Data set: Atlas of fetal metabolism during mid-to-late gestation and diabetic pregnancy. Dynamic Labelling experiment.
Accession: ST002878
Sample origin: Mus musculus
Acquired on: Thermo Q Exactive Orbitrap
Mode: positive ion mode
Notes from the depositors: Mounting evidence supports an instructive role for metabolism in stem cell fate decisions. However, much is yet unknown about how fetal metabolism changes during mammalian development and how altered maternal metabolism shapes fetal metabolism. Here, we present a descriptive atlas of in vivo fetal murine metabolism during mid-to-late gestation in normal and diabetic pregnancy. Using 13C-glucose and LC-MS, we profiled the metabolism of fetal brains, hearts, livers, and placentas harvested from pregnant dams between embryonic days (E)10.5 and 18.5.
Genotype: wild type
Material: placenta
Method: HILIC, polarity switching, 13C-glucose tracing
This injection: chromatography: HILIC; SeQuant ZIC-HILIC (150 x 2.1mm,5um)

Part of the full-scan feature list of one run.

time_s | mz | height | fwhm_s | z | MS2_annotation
106 | 175.148 | 3.1e5 | 15 | - |
106 | 189.163 | 3.1e5 | 15 | - |
106 | 70.820 | 3.0e5 | 12 | - |
106 | 238.216 | 3.0e5 | 9 | - |
106 | 804.550 | 2.9e5 | 27 | 1 |
106 | 205.195 | 2.9e5 | 12 | - |
106 | 147.117 | 2.7e5 | 15 | - |
106 | 179.143 | 2.7e5 | 15 | - |
106 | 133.101 | 2.7e5 | 15 | - |
106 | 70.065 | 2.6e5 | 12 | - |
106 | 195.174 | 2.4e5 | 15 | - |
106 | 100.076 | 2.3e5 | 15 | - |
106 | 706.536 | 2.2e5 | 21 | - |
106 | 792.587 | 2.2e5 | 15 | 1 |
106 | 119.085 | 2.2e5 | 15 | - |
106 | 161.132 | 2.2e5 | 15 | - |
106 | 97.100 | 2.0e5 | 15 | - |
106 | 168.138 | 2.0e5 | 15 | - |
106 | 730.534 | 1.9e5 | 12 | - |
106 | 188.128 | 1.9e5 | 12 | - |
106 | 790.571 | 1.8e5 | 18 | - |
106 | 171.101 | 1.4e5 | 15 | - |
106 | 117.070 | 1.4e5 | 24 | - |
106 | 207.174 | 1.4e5 | 12 | - |
106 | 81.070 | 1.4e5 | 12 | - |
106 | 165.127 | 1.4e5 | 15 | - |
106 | 140.107 | 1.4e5 | 18 | - |
106 | 151.111 | 1.3e5 | 21 | - |
106 | 97.065 | 1.3e5 | 18 | - |
106 | 194.115 | 1.2e5 | 21 | - |
106 | 93.070 | 1.2e5 | 12 | - |
109 | 256.263 | 4.4e7 | 12 | 1 |
109 | 537.534 | 1.3e7 | 12 | 1 | C34H69N2O2+
109 | 228.232 | 4.1e6 | 12 | 1 |
109 | 278.248 | 2.9e6 | 12 | 1 |
109 | 282.295 | 2.7e6 | 18 | - |
109 | 810.598 | 2.4e6 | 21 | 1 | PC 38:4, C46H84NO8P [M+H]+
109 | 387.179 | 2.3e6 | 12 | 1 |
109 | 296.257 | 2.1e6 | 12 | 1 |
109 | 760.582 | 1.8e6 | 21 | 1 |
109 | 786.599 | 1.8e6 | 24 | 1 |
109 | 535.518 | 1.3e6 | 12 | 1 |
109 | 734.568 | 1.1e6 | 21 | 1 |
109 | 294.242 | 9.2e5 | 15 | 1 |
109 | 701.557 | 8.5e5 | 15 | - |
109 | 297.289 | 8.5e5 | 12 | - |
109 | 438.297 | 7.4e5 | 9 | - |
109 | 732.552 | 7.2e5 | 21 | 1 |
109 | 511.519 | 6.1e5 | 12 | - |
109 | 404.206 | 5.9e5 | 12 | - |
109 | 482.323 | 5.2e5 | 18 | - |
109 | 261.221 | 4.5e5 | 15 | - |
109 | 254.247 | 3.5e5 | 12 | - |
109 | 766.572 | 3.0e5 | 21 | 1 |
109 | 243.183 | 2.9e5 | 9 | - |
109 | 325.321 | 2.8e5 | 15 | - |
109 | 193.158 | 2.6e5 | 15 | - |
109 | 768.586 | 1.7e5 | 21 | - |
109 | 279.231 | 1.7e5 | 18 | - |
109 | 81.069 | 1.7e5 | 12 | - |
109 | 86.951 | 1.6e5 | 15 | - |
109 | 211.169 | 1.5e5 | 15 | - |
109 | 111.117 | 1.4e5 | 21 | - |
109 | 86.059 | 1.3e5 | 12 | - |
109 | 112.110 | 1.1e5 | 21 | - |
109 | 217.107 | 1.0e5 | 62 | - |
109 | 154.122 | 1.0e5 | 21 | - |
112 | 200.201 | 2.7e6 | 12 | - |
112 | 703.573 | 2.2e6 | 18 | 1 |
112 | 448.341 | 1.9e6 | 9 | - |
112 | 219.187 | 9.6e5 | 9 | - |
112 | 288.289 | 7.6e5 | 12 | - |
112 | 228.195 | 6.7e5 | 18 | 1 |
112 | 283.117 | 6.2e5 | 12 | - |
112 | 450.357 | 5.4e5 | 9 | - |
112 | 276.232 | 3.7e5 | 18 | - |
112 | 292.226 | 3.5e5 | 18 | - |
112 | 310.236 | 2.2e5 | 18 | - |
112 | 158.154 | 2.1e5 | 18 | - |
112 | 214.180 | 1.8e5 | 9 | - |
112 | 84.285 | 1.3e5 | 15 | - |
112 | 794.603 | 1.0e5 | 21 | - |
112 | 78.174 | 9.8e4 | 12 | - |
115 | 524.370 | 1.6e7 | 12 | 1 | LPC 18:0, C26H54NO7P [M+H]+
115 | 400.341 | 5.8e6 | 9 | 1 | C23H46NO4+
115 | 520.339 | 4.3e6 | 9 | 1 |
115 | 544.339 | 3.0e6 | 12 | - |
115 | 522.355 | 2.6e6 | 9 | 1 |
115 | 428.373 | 2.4e6 | 12 | - |
115 | 426.357 | 2.3e6 | 12 | - |
115 | 424.341 | 1.9e6 | 9 | - |
115 | 398.326 | 1.5e6 | 9 | - |
115 | 546.352 | 1.4e6 | 9 | - |
115 | 568.339 | 1.0e6 | 12 | - |
115 | 212.164 | 3.4e5 | 12 | - |
115 | 184.073 | 2.5e5 | 12 | - |
115 | 302.196 | 2.2e5 | 9 | - |
115 | 315.134 | 1.5e5 | 15 | - |
115 | 89.060 | 1.3e5 | 9 | - |
115 | 123.080 | 1.3e5 | 24 | - |
